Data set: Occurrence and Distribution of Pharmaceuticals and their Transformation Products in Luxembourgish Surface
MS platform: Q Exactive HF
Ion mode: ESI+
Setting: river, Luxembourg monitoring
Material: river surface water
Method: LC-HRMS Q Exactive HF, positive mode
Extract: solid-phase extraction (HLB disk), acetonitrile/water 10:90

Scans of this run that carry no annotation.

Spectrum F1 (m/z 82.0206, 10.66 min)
64.0100 / 21; 65.0178 / 5;
65.9937 / 33; 66.9971 / 26;
82.0206 / 100

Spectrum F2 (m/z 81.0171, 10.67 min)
63.0066 / 22; 64.0145 / 5;
65.9937 / 59; 81.0171 / 100

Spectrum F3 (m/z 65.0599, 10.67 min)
57.7386 / 100; 60.1479 / 89;
60.7527 / 97; 62.0316 / 99

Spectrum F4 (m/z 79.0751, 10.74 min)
61.0108 / 33; 62.0187 / 8;
63.9979 / 100

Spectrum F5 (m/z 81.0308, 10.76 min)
63.0066 / 36; 64.0144 / 8;
65.9937 / 100

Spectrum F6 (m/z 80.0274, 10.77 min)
53.0388 / 2; 62.0103 / 8;
62.0142 / 22; 63.0181 / 2;
63.0220 / 5; 63.9979 / 36;
64.9974 / 24; 65.0012 / 30;
80.0247 / 100

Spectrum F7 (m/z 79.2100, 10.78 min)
61.0109 / 34; 62.0187 / 9;
63.9979 / 100

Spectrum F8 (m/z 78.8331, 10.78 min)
61.0109 / 34; 62.0187 / 9;
63.9979 / 100

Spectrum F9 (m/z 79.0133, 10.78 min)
61.0108 / 34; 62.0187 / 8;
63.9979 / 100

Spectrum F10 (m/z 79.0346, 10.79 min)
61.0109 / 33; 62.0187 / 8;
63.9979 / 100

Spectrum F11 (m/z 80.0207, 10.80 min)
53.0389 / 5; 62.0103 / 23;
62.0142 / 59; 63.0181 / 5;
63.0220 / 13; 63.9979 / 96;
64.9974 / 64; 65.0012 / 80;
80.0217 / 100

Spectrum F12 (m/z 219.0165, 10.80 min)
130.9821 / 7; 144.9977 / 27;
159.0134 / 100; 173.0291 / 8;
219.0168 / 12

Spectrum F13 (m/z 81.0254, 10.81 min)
63.0066 / 34; 64.0145 / 9;
65.9937 / 100

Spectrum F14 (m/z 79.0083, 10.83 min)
61.0108 / 34; 62.0186 / 8;
63.9979 / 100

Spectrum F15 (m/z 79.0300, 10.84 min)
61.0108 / 33; 62.0187 / 8;
63.9979 / 100

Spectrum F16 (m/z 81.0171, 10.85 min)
63.0066 / 21; 64.0145 / 5;
65.9937 / 60; 81.0171 / 100

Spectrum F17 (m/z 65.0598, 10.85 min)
51.3636 / 100; 51.8154 / 100;
51.9190 / 94

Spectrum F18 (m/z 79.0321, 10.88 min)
61.0109 / 34; 62.0187 / 9;
63.9979 / 100

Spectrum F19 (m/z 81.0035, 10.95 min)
63.0066 / 36; 64.0144 / 8;
65.9937 / 100

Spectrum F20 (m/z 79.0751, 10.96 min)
61.0108 / 34; 62.0187 / 8;
63.9979 / 100

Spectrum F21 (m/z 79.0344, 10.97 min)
61.0109 / 34; 62.0187 / 9;
63.9979 / 100

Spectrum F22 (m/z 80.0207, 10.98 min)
53.0388 / 1; 62.0103 / 8;
62.0142 / 22; 63.0181 / 2;
63.0220 / 5; 63.9979 / 34;
64.9974 / 23; 65.0012 / 30;
80.0215 / 37; 80.0246 / 100

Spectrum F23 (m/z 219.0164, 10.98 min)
130.9821 / 8; 144.9977 / 29;
159.0134 / 100; 173.0291 / 9;
219.0169 / 12

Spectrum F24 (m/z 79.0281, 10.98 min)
61.0109 / 34; 62.0187 / 9;
63.9979 / 100

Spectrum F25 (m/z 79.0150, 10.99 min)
61.0109 / 34; 62.0187 / 9;
63.9979 / 100

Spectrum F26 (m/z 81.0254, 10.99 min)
63.0066 / 35; 64.0145 / 8;
65.9937 / 100

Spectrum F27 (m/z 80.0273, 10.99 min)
53.0389 / 2; 62.0103 / 9;
62.0142 / 23; 63.0181 / 2;
63.0220 / 5; 63.9979 / 36;
64.9974 / 25; 65.0012 / 31;
80.0248 / 100

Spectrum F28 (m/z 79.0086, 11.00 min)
61.0108 / 34; 62.0187 / 8;
63.9979 / 100

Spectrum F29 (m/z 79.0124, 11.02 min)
61.0108 / 34; 62.0187 / 8;
63.9979 / 100

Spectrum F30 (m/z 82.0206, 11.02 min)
64.0100 / 20; 65.0179 / 5;
65.9937 / 32; 66.9971 / 27;
82.0206 / 100

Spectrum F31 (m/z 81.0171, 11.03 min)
63.0066 / 21; 64.0145 / 5;
65.9937 / 60; 81.0171 / 100

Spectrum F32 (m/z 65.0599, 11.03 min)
63.9935 / 4; 64.9860 / 100;
64.9973 / 24; 65.0013 / 41;
65.0388 / 11

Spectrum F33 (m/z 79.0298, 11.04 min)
61.0109 / 34; 62.0187 / 9;
63.9979 / 100

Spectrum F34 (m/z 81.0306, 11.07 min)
63.0066 / 36; 64.0145 / 9;
65.9937 / 100

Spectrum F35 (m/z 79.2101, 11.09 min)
61.0109 / 34; 62.0187 / 8;
63.9979 / 100

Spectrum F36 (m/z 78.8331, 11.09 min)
61.0109 / 34; 62.0187 / 8;
63.9979 / 100

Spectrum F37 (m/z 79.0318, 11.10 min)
61.0108 / 33; 62.0187 / 9;
63.9979 / 100

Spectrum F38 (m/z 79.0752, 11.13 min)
61.0109 / 34; 62.0187 / 8;
63.9979 / 100

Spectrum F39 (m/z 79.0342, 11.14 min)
61.0109 / 34; 62.0187 / 8;
63.9979 / 100

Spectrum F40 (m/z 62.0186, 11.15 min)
59.9667 / 6; 62.0187 / 100

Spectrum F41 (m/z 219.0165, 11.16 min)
130.9821 / 7; 144.9977 / 28;
159.0134 / 100; 173.0291 / 10;
219.0167 / 12

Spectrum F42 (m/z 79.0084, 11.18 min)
61.0109 / 33; 62.0187 / 8;
63.9979 / 100

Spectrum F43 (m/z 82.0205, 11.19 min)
64.0100 / 21; 65.0178 / 5;
65.9937 / 32; 66.9971 / 27;
82.0205 / 100

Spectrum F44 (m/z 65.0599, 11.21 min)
55.3550 / 90; 55.6836 / 100;
58.5927 / 78; 60.0161 / 83;
60.7364 / 83

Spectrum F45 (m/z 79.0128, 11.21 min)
61.0109 / 34; 62.0187 / 8;
63.9979 / 100

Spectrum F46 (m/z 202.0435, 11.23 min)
160.0758 / 1; 174.0915 / 1;
184.0526 / 2; 184.1700 / 1;
202.0437 / 100

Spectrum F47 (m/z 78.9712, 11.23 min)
61.0109 / 34; 62.0187 / 8;
63.9979 / 100

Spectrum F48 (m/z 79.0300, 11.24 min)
61.0109 / 35; 62.0187 / 8;
63.9979 / 100

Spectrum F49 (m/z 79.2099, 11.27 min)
61.0109 / 34; 62.0187 / 8;
63.9979 / 100

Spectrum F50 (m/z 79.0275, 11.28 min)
61.0109 / 35; 62.0187 / 8;
63.9979 / 100

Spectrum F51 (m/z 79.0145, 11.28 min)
61.0109 / 34; 62.0187 / 8;
63.9979 / 100

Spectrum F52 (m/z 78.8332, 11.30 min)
61.0109 / 34; 62.0187 / 8;
63.9979 / 100

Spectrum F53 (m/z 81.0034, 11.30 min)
63.0066 / 36; 64.0145 / 9;
65.9937 / 100

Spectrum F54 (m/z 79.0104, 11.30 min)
61.0109 / 34; 62.0187 / 8;
63.9979 / 100

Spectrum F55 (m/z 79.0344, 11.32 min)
61.0108 / 34; 62.0187 / 8;
63.9979 / 100

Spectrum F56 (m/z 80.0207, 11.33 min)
53.0388 / 1; 62.0103 / 8;
62.0142 / 22; 63.0181 / 2;
63.0220 / 5; 63.9979 / 36;
64.9974 / 24; 65.0012 / 29;
80.0216 / 38; 80.0247 / 100

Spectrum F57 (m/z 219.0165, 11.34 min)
130.9820 / 7; 144.9977 / 28;
159.0134 / 100; 173.0291 / 10;
219.0169 / 12

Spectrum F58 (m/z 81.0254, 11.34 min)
63.0066 / 36; 64.0145 / 8;
65.9937 / 100

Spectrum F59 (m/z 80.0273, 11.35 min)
53.0389 / 1; 62.0103 / 8;
62.0142 / 22; 63.0181 / 2;
63.0220 / 5; 63.9979 / 35;
64.9974 / 24; 65.0012 / 30;
80.0246 / 100

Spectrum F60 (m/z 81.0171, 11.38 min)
63.0066 / 21; 64.0145 / 5;
65.9937 / 60; 81.0171 / 100

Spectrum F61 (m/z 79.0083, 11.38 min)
61.0108 / 34; 62.0187 / 8;
63.9979 / 100

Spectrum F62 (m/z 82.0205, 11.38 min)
64.0100 / 21; 65.0179 / 5;
65.9937 / 32; 66.9971 / 26;
82.0206 / 100

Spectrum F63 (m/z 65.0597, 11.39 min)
50.2913 / 100; 50.3494 / 98;
60.8204 / 91

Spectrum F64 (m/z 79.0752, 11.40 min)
61.0108 / 35; 62.0187 / 8;
63.9979 / 100

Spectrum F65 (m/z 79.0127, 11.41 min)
61.0109 / 33; 62.0187 / 8;
63.9979 / 100

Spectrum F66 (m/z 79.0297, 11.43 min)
61.0109 / 34; 62.0187 / 8;
63.9979 / 100

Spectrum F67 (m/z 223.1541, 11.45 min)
135.0806 / 64; 149.0965 / 48;
162.9638 / 100; 163.0757 / 67;
163.1120 / 81; 165.0913 / 51;
177.0915 / 88; 177.1278 / 49;
177.1389 / 55; 195.0809 / 53;
205.0861 / 63; 205.0977 / 67;
205.1226 / 91; 205.1339 / 70

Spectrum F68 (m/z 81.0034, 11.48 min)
63.0067 / 36; 64.0145 / 9;
65.9937 / 100

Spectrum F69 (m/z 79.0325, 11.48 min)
61.0109 / 34; 62.0187 / 8;
63.9979 / 100

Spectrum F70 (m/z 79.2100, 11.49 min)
61.0109 / 33; 62.0187 / 8;
63.9979 / 100

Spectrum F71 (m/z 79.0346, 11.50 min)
61.0108 / 35; 62.0187 / 9;
63.9979 / 100

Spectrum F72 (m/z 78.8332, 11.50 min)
61.0108 / 34; 62.0187 / 9;
63.9979 / 100

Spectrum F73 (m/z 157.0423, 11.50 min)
78.9849 / 2; 97.0650 / 1;
119.0687 / 20; 120.0765 / 27;
129.0700 / 1; 142.0780 / 2;
157.0426 / 100

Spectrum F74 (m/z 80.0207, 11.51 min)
62.0104 / 8; 62.0142 / 22;
63.0181 / 2; 63.0220 / 5;
63.9979 / 35; 64.9974 / 23;
65.0012 / 29; 80.0218 / 37;
80.0247 / 100

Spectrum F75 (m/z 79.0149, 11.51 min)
61.0108 / 34; 62.0187 / 9;
63.9979 / 100

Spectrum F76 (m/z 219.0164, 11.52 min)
130.9820 / 7; 144.9977 / 28;
159.0134 / 100; 173.0291 / 11;
219.0168 / 12

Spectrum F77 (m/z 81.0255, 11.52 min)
63.0066 / 36; 64.0145 / 9;
65.9937 / 100

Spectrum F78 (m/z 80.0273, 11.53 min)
53.0389 / 1; 62.0103 / 8;
62.0142 / 21; 63.0181 / 2;
63.0220 / 5; 63.9979 / 35;
64.9974 / 24; 65.0012 / 30;
80.0247 / 100

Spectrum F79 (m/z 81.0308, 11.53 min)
63.0066 / 36; 64.0145 / 9;
65.9937 / 100

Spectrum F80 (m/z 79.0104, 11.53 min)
61.0108 / 33; 62.0187 / 8;
63.9979 / 100

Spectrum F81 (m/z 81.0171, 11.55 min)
63.0067 / 21; 64.0145 / 5;
65.9937 / 60; 81.0172 / 100

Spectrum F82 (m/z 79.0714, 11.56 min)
61.0109 / 33; 62.0187 / 8;
63.9979 / 100

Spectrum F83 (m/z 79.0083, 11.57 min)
61.0109 / 34; 62.0187 / 8;
63.9979 / 100

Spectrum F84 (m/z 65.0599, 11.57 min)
51.0748 / 96; 58.8240 / 100;
59.7442 / 91

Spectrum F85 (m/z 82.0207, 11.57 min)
64.0100 / 21; 65.0179 / 5;
65.9937 / 33; 66.9971 / 26;
82.0206 / 100

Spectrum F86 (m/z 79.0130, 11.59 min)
61.0109 / 34; 62.0187 / 8;
63.9979 / 100

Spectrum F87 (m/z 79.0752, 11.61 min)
61.0109 / 34; 62.0187 / 8;
63.9979 / 100

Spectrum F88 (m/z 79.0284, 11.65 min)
61.0109 / 34; 62.0187 / 9;
63.9979 / 100

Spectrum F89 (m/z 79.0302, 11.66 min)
61.0109 / 34; 62.0187 / 8;
63.9979 / 100

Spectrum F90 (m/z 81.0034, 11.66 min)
63.0067 / 35; 64.0145 / 8;
65.9937 / 100

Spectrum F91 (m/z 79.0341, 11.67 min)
61.0109 / 34; 62.0187 / 9;
63.9979 / 100
